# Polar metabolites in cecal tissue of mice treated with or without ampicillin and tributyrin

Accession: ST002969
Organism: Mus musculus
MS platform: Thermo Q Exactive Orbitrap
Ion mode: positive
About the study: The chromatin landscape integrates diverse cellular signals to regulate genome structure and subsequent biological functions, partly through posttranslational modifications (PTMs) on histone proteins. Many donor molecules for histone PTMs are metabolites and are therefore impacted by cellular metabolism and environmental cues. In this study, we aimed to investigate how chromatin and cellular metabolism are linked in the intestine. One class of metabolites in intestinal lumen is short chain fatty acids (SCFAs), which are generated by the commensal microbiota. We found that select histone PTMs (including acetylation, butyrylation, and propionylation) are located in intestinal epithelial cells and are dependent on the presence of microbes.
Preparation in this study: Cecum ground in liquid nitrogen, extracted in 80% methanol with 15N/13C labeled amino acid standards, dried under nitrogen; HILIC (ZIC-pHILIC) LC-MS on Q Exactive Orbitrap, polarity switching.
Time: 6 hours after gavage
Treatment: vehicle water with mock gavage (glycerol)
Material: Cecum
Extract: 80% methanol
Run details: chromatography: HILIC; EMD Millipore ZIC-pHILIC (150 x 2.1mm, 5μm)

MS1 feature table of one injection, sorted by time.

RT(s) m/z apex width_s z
933 198.097 3.4e4 12 -
935 202.071 1.2e5 16 -
935 247.165 6.4e4 66 -
935 311.033 5.4e4 14 -
936 527.159 1.6e5 17 1
936 543.132 7.8e4 17 1
936 456.201 4.1e4 14 1
937 245.113 3.9e5 16 1
937 178.009 3.3e5 16 -
937 74.024 2.8e5 17 -
937 112.050 1.7e5 62 -
937 157.061 1.2e5 17 -
937 92.046 9.9e4 14 -
937 156.027 7.8e4 14 -
937 261.155 5.5e4 16 -
937 172.001 5.3e4 10 -
937 70.029 4.3e4 16 -
938 527.071 4.0e4 14 1
939 193.982 2.1e5 17 -
939 282.099 1.7e5 58 -
939 245.061 8.6e4 12 -
939 289.051 5.5e4 12 -
939 281.102 5.2e4 39 -
939 187.019 5.2e4 17 -
939 135.042 4.2e4 16 -
939 264.076 4.1e4 35 -
939 168.096 3.9e4 76 -
939 324.045 3.6e4 10 -
939 511.097 1.5e5 14 1
939 533.079 3.3e4 14 1
941 176.055 3.1e5 14 1
941 194.118 2.1e5 347 -
941 149.082 2.0e5 287 -
941 285.119 1.8e5 18 1
941 265.072 1.4e5 68 -
941 384.115 1.2e5 16 -
941 158.045 1.0e5 12 -
941 204.087 7.5e4 16 -
941 241.118 4.5e4 16 -
941 115.050 4.1e4 107 -
941 198.037 4.1e4 12 -
941 360.076 3.8e4 27 -
941 287.054 3.3e4 37 -
943 122.081 2.3e5 137 -
943 209.069 7.2e4 29 -
943 131.118 4.1e4 16 -
943 121.044 3.8e4 16 -
943 178.123 3.5e4 27 -
945 178.071 4.9e4 14 -
947 232.959 1.3e5 18 -
947 306.058 6.6e4 10 -
947 314.075 6.0e4 12 -
947 271.104 4.7e4 19 -
947 332.156 4.3e4 10 -
947 272.980 3.4e4 18 -
947 204.134 3.2e4 18 -
949 276.119 4.5e5 14 1
949 388.998 4.3e4 10 -
949 219.097 4.1e4 14 -
949 179.055 3.5e4 14 -
949 313.176 3.5e4 31 -
951 195.003 4.3e5 18 -
951 98.984 3.2e5 16 -
951 210.977 7.9e4 16 -
951 250.998 5.1e4 16 -
951 106.075 4.6e4 56 -
951 217.011 3.6e4 10 -
953 231.097 2.5e5 16 1
953 216.985 1.3e5 18 -
953 232.140 1.0e5 21 -
953 140.011 7.3e4 16 -
953 201.037 6.2e4 16 -
953 190.047 3.7e4 14 -
953 342.202 3.5e4 29 -
953 261.144 3.3e4 18 -
953 222.149 3.3e4 127 -
955 315.080 6.7e4 18 -
955 148.097 6.4e4 706 -
955 142.086 6.1e4 162 -
955 206.085 4.9e4 16 -
955 205.118 4.4e4 23 -
955 302.064 3.6e4 18 -
955 560.079 4.0e5 16 1
955 582.061 9.0e4 14 1
955 598.035 3.4e4 14 1
957 325.043 1.7e5 14 -
957 172.097 5.7e4 181 -
957 347.025 4.6e4 10 -
957 383.228 4.1e4 14 -
957 90.976 3.9e4 23 -
957 97.028 3.5e4 16 -
957 126.066 3.2e4 41 -
959 185.128 8.9e4 21 -
959 369.249 5.8e4 20 -
959 128.953 5.5e4 20 -
959 144.927 5.4e4 21 -
959 151.061 5.2e4 260 -
959 260.053 5.1e4 18 -
959 154.086 3.4e4 164 -
961 428.036 4.5e5 18 1
961 176.067 8.9e4 16 -
961 76.076 6.3e4 712 -
961 130.123 3.7e4 152 -
961 85.076 3.5e4 33 -
961 450.019 2.2e5 16 1
961 465.993 9.6e4 16 1
961 472.001 5.1e4 14 1
961 487.975 3.8e4 12 -
962 104.107 2.6e5 20 -
962 214.647 3.9e4 14 -
964 193.134 4.0e4 43 -
964 136.048 3.4e4 21 -
965 661.055 7.0e4 14 1
966 262.103 9.0e4 14 -
966 315.158 7.4e4 66 -
966 253.970 6.1e4 14 -
966 152.022 4.4e4 23 -
966 157.170 4.2e4 172 -
966 126.066 3.6e4 106 -
967 639.073 1.4e5 14 1
967 630.072 1.2e5 18 1
968 157.011 4.7e5 16 -
968 234.025 3.0e5 16 -
968 423.079 2.4e5 10 -
968 249.999 2.4e5 14 -
968 216.014 2.0e5 16 -
968 204.087 2.0e5 18 -
968 172.985 1.4e5 16 -
968 219.134 1.4e5 16 -
968 423.130 1.2e5 12 -
968 237.996 8.4e4 14 -
968 290.020 7.3e4 14 -
968 325.102 6.6e4 12 -
968 277.139 6.1e4 10 -
968 213.040 6.1e4 12 -
968 213.094 6.1e4 43 -
968 138.055 4.7e4 23 -
968 89.023 4.3e4 14 -
968 113.034 3.8e4 148 -
968 145.097 3.5e4 183 -
968 81.070 3.5e4 98 -
969 608.089 4.2e5 16 1
969 445.061 1.8e5 12 1
969 819.125 8.2e4 12 1
969 634.115 7.2e4 10 1
969 461.035 6.2e4 12 1
969 841.106 5.8e4 12 1
969 646.045 5.8e4 18 1
969 656.098 4.8e4 10 1
969 616.045 3.8e4 12 -
969 483.046 3.3e4 12 1
970 152.055 4.3e5 14 -
970 135.029 2.0e5 16 -
970 196.039 1.6e5 23 -
970 179.128 1.3e5 19 -
970 301.152 1.2e5 16 -
970 357.249 9.1e4 21 -
970 231.988 6.6e4 16 -
970 235.092 6.2e4 14 -
970 191.066 5.6e4 21 -
970 343.164 5.3e4 12 -
970 205.154 5.0e4 21 -
970 173.092 4.1e4 320 -
971 661.163 3.5e4 14 1
971 826.190 3.2e4 12 1
972 104.107 3.7e5 31 -
972 192.032 2.5e5 23 -
972 324.059 1.3e5 16 -
972 276.155 1.2e5 16 -
972 330.058 6.4e4 12 -
972 292.114 5.7e4 12 -
972 105.068 3.5e4 125 -
973 450.128 2.1e5 18 1
973 615.154 1.8e5 16 1
973 560.091 1.4e5 12 1
973 582.073 5.5e4 12 1
973 564.098 3.9e4 12 1
974 349.054 2.9e5 18 1
974 353.062 2.2e5 14 -
974 137.046 2.0e5 20 -
974 272.088 7.5e4 20 -
974 375.044 5.2e4 12 -
974 184.133 3.3e4 105 -
974 206.066 3.2e4 14 -
975 637.137 4.8e4 18 1
976 353.114 6.0e4 22 -
976 115.063 3.8e4 74 -
976 749.108 5.5e4 14 1
978 387.010 3.4e4 12 -
978 490.074 1.6e5 14 1
978 512.057 4.5e4 14 1
978 569.056 4.2e4 22 -
980 73.010 1.4e5 22 -
980 319.161 7.0e4 16 -
980 371.036 5.3e4 18 -
980 149.023 4.2e4 170 -
980 204.159 3.8e4 70 -
980 146.027 3.8e4 27 -
982 283.045 2.7e5 20 -
984 484.277 6.3e4 16 1
986 79.021 2.5e5 190 -
986 179.982 2.4e5 24 -
986 305.027 1.4e5 18 -
986 205.035 7.1e4 29 -
986 120.966 6.6e4 29 -
986 188.176 4.1e4 31 -
986 291.077 3.7e4 39 -
986 290.146 3.5e4 16 -
986 445.165 5.4e4 33 1
988 201.964 1.5e5 28 -
988 232.040 1.0e5 31 -
988 220.004 6.4e4 25 -
988 327.009 6.4e4 16 -
988 342.983 4.2e4 20 -
988 461.139 5.7e4 29 1
990 185.990 1.9e5 29 -
990 209.069 1.5e5 29 -
990 338.076 1.0e5 14 -
990 223.946 6.1e4 26 -
990 216.066 4.0e4 107 -
990 169.046 4.0e4 129 -
990 280.263 3.8e4 164 -
992 335.074 3.4e4 16 -
994 304.161 4.9e4 29 -
994 207.972 4.4e4 24 -
994 198.149 3.8e4 175 -
996 161.128 3.6e5 20 -
996 97.028 3.6e4 24 -
998 123.040 3.6e4 41 -
1000 151.035 4.4e5 168 -
1000 223.075 1.7e5 22 -
1000 245.057 5.9e4 18 -
1000 143.118 5.6e4 22 -
1000 62.982 4.4e4 37 -
1002 324.059 1.2e5 18 -
1002 146.165 1.1e5 43 -
1002 144.927 1.0e5 28 -
1002 128.953 9.6e4 26 -
1002 261.031 9.2e4 20 -
1002 152.071 6.9e4 179 -
1002 303.155 6.5e4 24 -
1002 126.091 5.1e4 33 -
1002 160.901 4.9e4 28 -
1002 90.976 4.4e4 30 -
1002 346.040 3.8e4 16 -
1002 213.639 3.4e4 10 -
1004 73.010 1.2e5 12 -
1006 167.013 1.5e5 177 -
1006 192.062 6.1e4 162 -
1006 447.068 1.3e5 16 1
1010 104.107 3.3e5 47 -
1010 243.158 3.9e4 18 -
1010 220.133 3.5e4 108 -
1011 205.155 5.9e4 20 -
1013 146.056 3.3e4 39 -
1013 202.144 3.3e4 86 -
1014 689.211 6.8e4 20 1
1014 684.255 4.3e4 18 1
1015 205.118 1.7e5 16 -
1016 562.155 3.9e4 16 1
1017 73.010 1.3e5 16 -
1017 256.165 6.5e4 135 -
1017 262.907 4.1e4 78 -
1019 298.187 1.3e5 25 1
1019 178.993 1.0e5 16 -
1019 88.050 5.6e4 168 -
1021 194.967 5.9e4 16 -
1021 59.049 3.6e4 150 -
1023 142.948 2.6e5 55 -
1023 147.113 6.3e4 72 -
1023 183.102 3.5e4 67 -
1029 191.066 3.7e4 16 -
1029 529.987 1.8e5 20 1
1029 551.970 4.3e4 20 1
1029 567.941 3.9e4 21 -
1031 545.959 8.5e4 21 1
1031 559.158 3.6e4 45 1
1033 308.091 2.4e5 43 -
1033 291.130 1.9e5 14 1
1033 60.045 1.6e5 41 -
1033 73.010 1.2e5 16 -
1033 262.051 3.3e4 18 -
1035 135.101 4.3e5 100 1
1035 289.114 3.1e5 16 1
1035 405.009 7.6e4 16 -
1035 327.070 6.3e4 16 -
1035 290.146 5.9e4 20 -
1035 73.065 5.7e4 14 -
1035 160.072 5.3e4 14 -
1035 584.089 1.6e5 18 1
1035 605.018 7.3e4 18 1
1035 627.000 5.7e4 18 1
1037 422.036 7.2e4 18 -
1037 589.045 1.4e5 18 1
1037 611.027 6.0e4 18 1
1039 342.202 3.7e4 45 -
1039 710.221 6.2e4 27 -
1041 364.065 2.7e5 18 1
1041 386.047 8.8e4 14 -
1041 255.134 5.2e4 61 -
1041 152.056 4.7e4 18 -
1041 296.098 4.6e4 16 -
1041 402.021 4.1e4 14 -
1041 332.185 3.5e4 80 -
1041 85.051 3.3e4 98 -
1041 643.170 3.3e4 27 1
1043 203.007 7.2e4 86 -
1043 188.116 6.5e4 14 -
1043 135.084 3.9e4 145 -
1043 122.071 3.7e4 125 -
1043 709.935 8.4e4 29 1
1043 710.364 4.3e4 25 -
1043 828.423 3.3e4 29 -
1045 709.791 5.9e4 33 1
1047 710.078 7.9e4 29 -
1047 828.089 3.8e4 29 2
1049 132.088 1.5e5 33 -
1049 327.596 3.8e4 12 -
1051 158.081 5.0e4 142 -
1051 123.040 4.0e4 57 -
1051 744.082 9.4e4 16 1
1052 73.011 1.6e5 23 -
1052 100.039 1.0e5 191 -
1052 139.050 5.1e4 174 -
1052 230.175 4.6e4 162 -
1052 129.102 3.7e4 59 -
1052 427.095 3.6e4 10 -
1052 284.197 3.3e4 12 -
1054 123.594 9.4e4 16 -
1054 174.112 5.7e4 164 -
1054 261.037 5.1e4 23 -
1056 309.165 5.5e4 25 -
1056 283.019 4.6e4 20 -
1058 278.063 3.6e4 18 -
1062 189.135 1.4e5 21 -
1062 164.930 6.4e4 59 -
1062 319.150 4.5e4 23 -
1064 277.103 1.6e5 14 -
1066 146.165 1.1e5 37 -
1066 290.098 7.5e4 18 -
1068 142.948 2.6e5 29 -
1068 158.922 2.0e5 82 -
1068 114.077 6.2e4 39 -
1068 126.055 6.1e4 170 -
1068 278.881 5.6e4 76 -
1068 61.062 4.4e4 10 -
1068 60.071 3.4e4 14 -
1070 180.904 1.1e5 53 -
1074 218.984 3.3e4 61 -
1074 537.099 5.5e4 18 2
1074 746.098 4.4e4 16 1
1076 191.139 1.5e5 25 -
1076 62.982 3.9e4 43 -
1078 144.927 1.2e5 45 -
1078 153.033 8.3e4 66 -
1078 110.008 3.4e4 54 -
1080 104.045 7.7e4 47 -
1080 196.878 6.2e4 45 -
1080 58.065 5.8e4 8 -
1082 152.036 5.7e4 84 -
1082 60.040 5.1e4 35 -
1082 60.071 4.0e4 16 -
1082 90.977 3.4e4 59 -
1084 73.011 2.0e5 33 -
1084 128.953 7.5e4 45 -
1086 86.909 4.1e5 25 -
1086 162.132 9.6e4 23 -
1088 295.999 1.0e5 15 -
1088 175.144 7.1e4 19 -
1088 58.065 7.1e4 10 -
1088 297.996 4.1e4 15 -
1088 679.106 5.9e4 11 1
1090 235.080 3.5e4 13 -
1090 657.122 2.4e5 11 1
1090 733.104 4.0e4 11 1
1091 105.074 2.1e5 11 -
1092 695.079 1.6e5 11 1
1092 471.218 8.9e4 11 1
1092 697.063 6.3e4 11 1
1092 824.247 4.5e4 11 1
1092 771.066 4.1e4 15 1
1093 144.102 1.6e5 29 -
1093 61.062 5.8e4 29 -
1093 346.047 5.1e4 11 -
1093 291.077 3.6e4 15 -
1093 273.653 3.3e4 11 -
1094 673.097 4.4e5 13 1
1095 253.133 8.7e4 25 -
1095 308.582 7.3e4 11 -
1095 214.099 3.9e4 21 -
1096 711.052 3.4e5 11 1
1096 484.116 2.1e5 15 1
1096 657.148 2.1e5 15 1
1096 733.035 5.2e4 13 1
1097 209.069 2.5e5 13 1
1097 277.095 1.8e5 49 -
1097 60.045 1.3e5 11 -
1097 749.008 1.2e5 10 1
1097 787.040 5.5e4 13 -
1097 846.980 5.1e4 11 1
